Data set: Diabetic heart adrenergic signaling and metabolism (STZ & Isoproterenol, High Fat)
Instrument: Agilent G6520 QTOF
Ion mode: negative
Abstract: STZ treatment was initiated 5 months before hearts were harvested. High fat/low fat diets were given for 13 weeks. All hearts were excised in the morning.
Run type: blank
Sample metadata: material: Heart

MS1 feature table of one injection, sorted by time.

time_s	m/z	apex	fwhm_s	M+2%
122	452.259	1.5e3	18	-
122	349.103	1.5e3	24	-
122	265.098	1.4e3	18	-
123	345.132	1.3e3	19	-
124	566.322	1.9e3	12	-
125	207.069	2.3e3	20	-
125	612.247	1.7e3	10	-
125	516.269	1.6e3	9	-
127	727.968	4.7e3	18	-
127	185.034	2.5e3	13	-
127	581.937	2.3e3	19	-
127	113.018	1.8e3	13	-
128	221.009	1.8e3	12	-
128	445.348	1.5e3	5	-
128	417.302	1.4e3	10	-
129	285.210	6.1e3	9	-
129	644.568	5.1e3	11	-
129	652.564	4.3e3	5	-
129	703.531	4.1e3	5	-
129	233.143	3.9e3	9	-
129	551.322	3.7e3	5	-
129	641.548	3.6e3	9	-
129	144.037	3.4e3	7	-
129	309.266	3.4e3	18	-
129	704.576	3.2e3	7	-
129	285.085	3.1e3	5	-
129	149.001	3.1e3	5	-
129	599.211	2.5e3	7	-
129	371.051	2.5e3	6	-
129	646.586	2.2e3	19	-
129	634.587	1.9e3	20	-
129	91.017	1.8e3	5	-
129	253.204	1.8e3	26	-
129	359.105	1.7e3	5	-
129	461.340	1.7e3	8	-
129	299.022	1.6e3	8	-
129	240.047	1.6e3	13	-
129	817.611	1.4e3	5	-
129	372.052	1.4e3	5	-
129	227.188	1.3e3	21	-
